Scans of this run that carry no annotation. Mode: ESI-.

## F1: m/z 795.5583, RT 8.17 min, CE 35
Vs [50-100%]: [749.591]
S [15-50%]: [111.081,255.232,281.247,485.345,511.362]
M [4-15%]: [167.929,173.081,229.108,247.117,295.363,338.709,407.109,412.760,420.151,546.029,722.125]

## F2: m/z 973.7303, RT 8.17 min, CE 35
Vs [50-100%]: [281.246,795.561]
S [15-50%]: [108.964,196.095,204.169,211.841,234.832,350.693,540.060,546.433,603.464,643.630,777.544,794.558]

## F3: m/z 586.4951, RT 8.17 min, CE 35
Vs [50-100%]: [540.352,540.523,586.493]
S [15-50%]: [120.960,173.946,177.845,270.774,361.284,400.267,457.722]

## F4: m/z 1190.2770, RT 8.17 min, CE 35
Vs [50-100%]: [119.107,121.076,153.041,195.228,200.972,230.150,238.191,436.384,498.261,505.009,530.484]

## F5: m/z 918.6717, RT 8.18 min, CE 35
Vs [50-100%]: [113.038,120.953,173.217,212.947,255.230,274.046,278.255,451.457,571.294,622.649,627.129,723.380]

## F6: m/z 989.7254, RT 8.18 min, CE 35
Vs [50-100%]: [281.247,943.686]
S [15-50%]: [177.856,193.994,200.137,213.261,367.688,435.424,560.855,824.351]
M [4-15%]: [114.114,125.016,125.866]

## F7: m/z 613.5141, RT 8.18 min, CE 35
Vs [50-100%]: [125.048,160.920,175.183,277.142,282.110,287.148,318.843,448.089]

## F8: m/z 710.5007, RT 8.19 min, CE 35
Vs [50-100%]: [100.934,158.976]
S [15-50%]: [115.921]
M [4-15%]: [83.985,122.924,239.284,268.920,474.113,483.474,573.305]

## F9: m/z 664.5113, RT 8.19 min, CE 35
Vs [50-100%]: [112.985]
S [15-50%]: [110.116,135.902,149.027,214.821,240.971,313.209,356.079,378.447,394.426,588.532]

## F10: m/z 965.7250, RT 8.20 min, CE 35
Vs [50-100%]: [255.232]
S [15-50%]: [112.985,118.016,157.960,174.867,194.965,240.299,281.247,293.211,295.226,357.657,361.882,409.820,424.786,600.702,792.931,829.006,900.097]

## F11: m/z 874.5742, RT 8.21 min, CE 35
Vs [50-100%]: [112.985]
S [15-50%]: [103.963,114.003,198.933,199.017,408.314]

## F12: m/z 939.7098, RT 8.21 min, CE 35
Vs [50-100%]: [255.232,398.419,415.769,533.036,755.296,761.416,893.623]
S [15-50%]: [98.871,109.061,135.014]

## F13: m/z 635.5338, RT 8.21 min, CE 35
Vs [50-100%]: [589.518]
S [15-50%]: [77.981,105.093,294.298,307.261,309.277,430.236]

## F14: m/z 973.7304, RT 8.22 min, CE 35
Vs [50-100%]: [281.246,777.554,795.561]
S [15-50%]: [122.985,134.958,230.753,435.106,469.385,916.852]

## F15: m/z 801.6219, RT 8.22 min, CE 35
Vs [50-100%]: [743.604]
S [15-50%]: [281.247]
M [4-15%]: [115.093,134.926,142.825,148.061,168.042,183.138,255.230,389.247,416.056,429.669,561.976,624.439,625.508]

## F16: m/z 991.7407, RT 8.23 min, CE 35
Vs [50-100%]: [281.247]
S [15-50%]: [99.993,191.877,198.075,252.254,293.211,406.959,413.681,449.711,545.592,569.733,618.723,632.542,827.587]

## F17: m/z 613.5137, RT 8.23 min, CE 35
Vs [50-100%]: [82.026,87.874,91.970,116.145,136.055,143.102,228.995,231.848,257.261,288.753,352.287,497.259,547.044]

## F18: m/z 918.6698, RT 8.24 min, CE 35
Vs [50-100%]: [102.140,121.052,123.115,147.983,239.999,252.122,461.389,555.363]

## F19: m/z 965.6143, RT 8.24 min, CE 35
Vs [50-100%]: [112.985,255.231,769.620]
S [15-50%]: [133.085,138.928,142.980,179.859,180.972,238.170,241.819,281.247,290.234,350.201,413.503]

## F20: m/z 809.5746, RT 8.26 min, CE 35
Vs [50-100%]: [125.096,763.606]
S [15-50%]: [187.096,255.231,281.247,499.362,525.377]
M [4-15%]: [243.122,261.133]

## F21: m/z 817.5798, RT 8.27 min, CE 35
Vs [50-100%]: [817.579]
S [15-50%]: [111.081,229.107,255.232,281.247,485.346,749.590]
M [4-15%]: [173.081,247.118,256.304,278.719,283.264,293.228,354.039,512.525,542.989,619.845,804.023]

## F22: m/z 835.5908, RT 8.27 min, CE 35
Vs [50-100%]: [699.558,789.616]
S [15-50%]: [125.096,281.247,525.378]
M [4-15%]: [187.097,222.767,429.962,647.352,691.832,835.589]

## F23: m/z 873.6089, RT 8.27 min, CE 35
Vs [50-100%]: [112.985]
S [15-50%]: [120.160,124.856,129.000,142.081,163.110,206.194,414.214,457.170,678.565]

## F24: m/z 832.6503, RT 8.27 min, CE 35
Vs [50-100%]: [281.247,772.581]
S [15-50%]: [283.263]
M [4-15%]: [125.096,255.231,764.608,786.442]

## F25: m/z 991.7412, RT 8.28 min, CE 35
Vs [50-100%]: [281.247]
S [15-50%]: [112.985,271.846,282.250,293.211,295.226,324.869,511.123,610.412,614.604,670.070,680.364,709.814,764.612]
M [4-15%]: [136.938,137.836,168.034,177.170]

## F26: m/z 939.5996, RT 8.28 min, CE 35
Vs [50-100%]: [112.985,743.603]
S [15-50%]: [262.207,334.398,381.300,488.845,507.960,603.531,667.053,761.419]
M [4-15%]: [139.944,160.180,228.748,268.702]

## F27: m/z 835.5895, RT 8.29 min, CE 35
Vs [50-100%]: [791.623]
S [15-50%]: [125.097,281.247,282.250,701.561]
M [4-15%]: [139.066,158.092,187.096,280.163,315.817,347.890,444.210,450.654,526.381,604.873,699.560,700.553,790.625]

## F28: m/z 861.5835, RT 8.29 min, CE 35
Vs [50-100%]: [801.645,815.638]
S [15-50%]: [96.960,98.116,129.934,129.963,164.920,168.042,193.232,247.852,281.247,418.694,516.360,528.881,577.880,590.475,725.411,743.602]

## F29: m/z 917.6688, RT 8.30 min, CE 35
Vs [50-100%]: [218.040,266.823,311.121,436.378,490.348,535.705,596.647,624.380,632.477]
S [15-50%]: [99.943]

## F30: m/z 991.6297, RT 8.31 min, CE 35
Vs [50-100%]: [112.985,281.247,795.634]
S [15-50%]: [163.897,168.043,180.972,240.870,283.295,295.228,303.832,392.385,558.046,648.410,918.607]
M [4-15%]: [110.139,118.116,124.834,177.002]

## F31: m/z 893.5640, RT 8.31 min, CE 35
Vs [50-100%]: [893.565]
S [15-50%]: [271.048,583.313]
M [4-15%]: [128.947,153.102,222.149,258.937,276.222,384.873,491.306,535.292,541.360,609.331]

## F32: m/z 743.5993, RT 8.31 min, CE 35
Vs [50-100%]: [697.382]
S [15-50%]: [95.027,112.066,117.096,131.088,134.848,264.981,577.864,586.042,643.865,737.123]

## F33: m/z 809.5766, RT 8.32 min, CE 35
Vs [50-100%]: [125.096,763.605]
S [15-50%]: [255.231,281.247,499.361,525.377]
M [4-15%]: [187.096,243.122,261.133]

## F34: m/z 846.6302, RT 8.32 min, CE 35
Vs [50-100%]: [796.639]
S [15-50%]: [168.042]
M [4-15%]: [108.981,109.861,110.922,142.091,149.954,402.257,438.053,483.373]

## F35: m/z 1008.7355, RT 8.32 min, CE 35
Vs [50-100%]: [147.311,173.402,173.411]
S [15-50%]: [100.109,108.465,109.742,116.835,125.513,125.731,132.391,132.814,147.291,147.302,147.320,147.330,201.245,208.331,213.384]

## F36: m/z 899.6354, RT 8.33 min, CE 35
Vs [50-100%]: [831.593]
S [15-50%]: [112.985,125.096,281.247]
M [4-15%]: [109.956,168.806,254.940,255.232,306.269,337.030,361.287,474.867,533.487,782.993]

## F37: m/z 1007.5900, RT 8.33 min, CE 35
Vs [50-100%]: [112.985,113.906,177.016,190.804,217.186,343.279,843.969,899.167]
S [15-50%]: [109.854]

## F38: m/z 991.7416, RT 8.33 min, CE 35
Vs [50-100%]: [112.985,281.247,795.636]
S [15-50%]: [180.972,293.210,295.226,297.242]
M [4-15%]: [149.879,190.779,197.945,218.140,229.248,330.886,443.116,581.259,826.073]

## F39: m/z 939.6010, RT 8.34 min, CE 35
Vs [50-100%]: [112.985,761.420,795.634,893.618]
S [15-50%]: [113.894,128.098,152.099,168.131,743.602]

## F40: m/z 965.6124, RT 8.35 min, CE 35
Vs [50-100%]: [112.985,255.231]
S [15-50%]: [130.880,168.911,271.303,279.231,281.247,293.211,295.227,386.269,407.336,410.349,411.196,482.816,526.186,769.622,958.833]

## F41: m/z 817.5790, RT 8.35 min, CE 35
Vs [50-100%]: [111.917,113.931,124.013,137.128,176.116,201.232,227.001,228.186,500.771,626.197,765.885]

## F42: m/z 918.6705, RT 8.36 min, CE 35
Vs [50-100%]: [115.076,764.612]
S [15-50%]: [96.133,114.000,119.835,125.050,125.096,126.047,127.153,147.851,173.847,175.175,253.172,312.179,330.126,373.304]
M [4-15%]: [101.079,108.886]

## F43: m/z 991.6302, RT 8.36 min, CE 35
Vs [50-100%]: [112.985,281.247,795.635]
S [15-50%]: [293.211,295.226,297.242]
M [4-15%]: [144.953,180.972,215.973,397.145,462.449,472.298]

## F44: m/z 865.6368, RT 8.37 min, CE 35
Vs [50-100%]: [819.581]
S [15-50%]: [766.319]
M [4-15%]: [98.986,100.947,338.314,342.033,352.332,695.978]

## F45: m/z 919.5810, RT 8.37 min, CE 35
Vs [50-100%]: [741.605,919.578]
S [15-50%]: [609.330,873.701]
M [4-15%]: [142.817,172.908,172.940,177.995,186.214,214.141,253.037,253.215,271.048,279.726,392.437,520.740,635.345,684.480]

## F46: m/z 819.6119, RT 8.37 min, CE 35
Vs [50-100%]: [769.620]
M [4-15%]: [154.897,168.042,302.063,332.238,354.710,403.466,423.285,503.561,549.480,694.226,745.704,780.617,785.374]

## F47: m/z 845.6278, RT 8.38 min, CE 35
Vs [50-100%]: [796.638]
S [15-50%]: [168.042]
M [4-15%]: [100.933,131.162,155.838,195.914,198.226,201.873,213.185,236.971,280.030,305.687,347.247,424.996,435.680,491.661,575.731,659.222]

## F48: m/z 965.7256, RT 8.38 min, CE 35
Vs [50-100%]: [112.985,255.232,770.619]
S [15-50%]: [134.880,256.234,295.226,314.689,354.043,392.933,459.832,484.380,517.699,611.221,777.639,834.453]

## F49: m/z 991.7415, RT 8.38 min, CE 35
Vs [50-100%]: [112.985,281.247]
S [15-50%]: [293.211,295.226,297.241,795.635]
M [4-15%]: [180.972,201.954,224.003,230.151,237.194,279.231,286.780,314.963,329.402,416.759,656.092,821.205]

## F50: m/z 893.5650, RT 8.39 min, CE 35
Vs [50-100%]: [893.562]
S [15-50%]: [191.173,277.053,277.984,304.956,308.729,330.991,348.088,360.175,379.107,539.352,583.313,877.683]
M [4-15%]: [103.099,108.062,115.994,121.153,126.144]

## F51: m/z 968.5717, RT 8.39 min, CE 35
Vs [50-100%]: [119.837,148.185,218.034,267.758,277.879,301.915,392.753,481.496,483.122,521.654,593.563,599.207,746.121,832.599]
S [15-50%]: [101.875,102.941,116.991]

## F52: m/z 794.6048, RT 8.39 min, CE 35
Vs [50-100%]: [475.984,744.608]
S [15-50%]: [93.959,101.955,108.945,115.148,136.963,148.190,161.805,241.290,702.402,734.844]

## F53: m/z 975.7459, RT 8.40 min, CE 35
Vs [50-100%]: [281.247]
S [15-50%]: [109.014,120.876,216.954,266.073,797.560]

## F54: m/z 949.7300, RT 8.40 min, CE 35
Vs [50-100%]: [100.933,129.137,171.882,182.204,234.082,409.871,503.533,704.294,764.612,866.720]
S [15-50%]: [96.959]

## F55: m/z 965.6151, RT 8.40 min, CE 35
Vs [50-100%]: [112.985,255.232,281.247,293.210,769.618]
S [15-50%]: [107.922,110.070,118.139,155.096,156.987,157.108,159.974,387.781,708.739]

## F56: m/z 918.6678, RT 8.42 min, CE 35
Vs [50-100%]: [123.851,125.096,126.857,175.837,179.920,255.230,281.247,457.875,595.037,677.442]
S [15-50%]: [94.017,116.034]

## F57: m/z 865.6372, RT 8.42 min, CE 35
Vs [50-100%]: [819.580]
S [15-50%]: [805.645]
M [4-15%]: [90.022,90.036,98.128,102.996,105.931,114.950,119.054,228.165,302.859,390.044,617.946,727.143,733.778]

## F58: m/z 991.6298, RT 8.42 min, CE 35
Vs [50-100%]: [281.247]
S [15-50%]: [112.985,182.790,230.793,234.086,279.232,281.262,288.198,293.211,295.226,297.243,647.734,795.636]
M [4-15%]: [109.975,118.938]

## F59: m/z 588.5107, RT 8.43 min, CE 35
Vs [50-100%]: [82.040,93.866,99.045,112.985,127.121,181.993,193.843,210.934,239.939,265.835,321.080,384.774,399.038]

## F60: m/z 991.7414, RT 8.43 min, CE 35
Vs [50-100%]: [281.247]
S [15-50%]: [112.985,279.231,293.212,295.225,297.242,304.298,640.482,657.121,795.631]
M [4-15%]: [139.828,143.010,218.164,393.275,517.583,710.821,881.119]

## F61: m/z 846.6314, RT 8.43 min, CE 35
Vs [50-100%]: [796.639]
S [15-50%]: [144.818,145.990,298.324,454.931,563.354]
M [4-15%]: [95.049,104.937,107.072,156.992,189.788]

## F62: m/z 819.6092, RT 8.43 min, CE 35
Vs [50-100%]: [769.619]
S [15-50%]: [168.042]
M [4-15%]: [92.982,109.065,109.971,116.126,199.121,271.732,277.974,449.143]

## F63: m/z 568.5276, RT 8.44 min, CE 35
Vs [50-100%]: [101.998,144.007,170.144,178.154,180.936,427.490,519.458,549.786]

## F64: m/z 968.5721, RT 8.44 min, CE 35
Vs [50-100%]: [209.953,832.598]
S [15-50%]: [97.050,112.985,119.106,124.154,314.304,529.149]

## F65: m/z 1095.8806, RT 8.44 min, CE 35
Vs [50-100%]: [174.955,255.231,763.605,764.611,893.565]
S [15-50%]: [125.097,148.967,156.068,181.872,188.168,196.157,245.252,305.016,456.912,554.745,724.445,765.611,934.241]

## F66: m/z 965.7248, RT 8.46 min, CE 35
Vs [50-100%]: [255.231]
S [15-50%]: [96.878,108.904,111.947,112.985,143.813,150.034,162.940,256.235,301.874,343.316,351.775,352.818,380.283,428.356,624.298,658.761,704.736]

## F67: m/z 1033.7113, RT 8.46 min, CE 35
Vs [50-100%]: [112.985,989.725]
S [15-50%]: [114.095,134.924,172.098,238.254,297.755,485.845,848.091]

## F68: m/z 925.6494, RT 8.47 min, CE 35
Vs [50-100%]: [281.247,857.609]
S [15-50%]: [112.985,125.096]
M [4-15%]: [187.096,236.075,242.087,286.015,462.235,491.259,492.487,525.377,543.798,560.766,745.235,789.618,819.585,857.519]

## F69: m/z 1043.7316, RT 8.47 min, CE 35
Vs [50-100%]: [112.985,114.918,174.149,909.640,914.236]
S [15-50%]: [101.918]

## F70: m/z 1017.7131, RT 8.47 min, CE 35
Vs [50-100%]: [112.985,789.266,914.998,924.733]
S [15-50%]: [108.038,136.047,174.789,195.158]

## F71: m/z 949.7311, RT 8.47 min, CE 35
Vs [50-100%]: [158.975,194.087,246.106,281.247,484.284,511.171,551.840,664.372,667.490]
S [15-50%]: [100.933,104.133,107.869,129.834]

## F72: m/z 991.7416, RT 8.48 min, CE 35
Vs [50-100%]: [112.985,281.247]
S [15-50%]: [279.233,283.265,293.211,295.226,501.240]
M [4-15%]: [99.001,102.020,109.099,125.007,211.020,252.176]

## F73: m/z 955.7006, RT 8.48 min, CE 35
Vs [50-100%]: [123.850,128.944,132.097,169.050,172.886,229.200,300.866,477.302,499.444,505.086,542.907,708.600]

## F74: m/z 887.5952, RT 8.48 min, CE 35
Vs [50-100%]: [96.959,107.912,115.027,129.095,133.892,145.058,170.169,201.062,274.266,327.755,645.507,735.514,835.870]
S [15-50%]: [98.985,103.091]

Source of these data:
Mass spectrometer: Obitrap ID-X Tribrid
Run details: method: HILIC, negative ESI, metabolomics; run type: pooled QC; material: Bone
Dataset: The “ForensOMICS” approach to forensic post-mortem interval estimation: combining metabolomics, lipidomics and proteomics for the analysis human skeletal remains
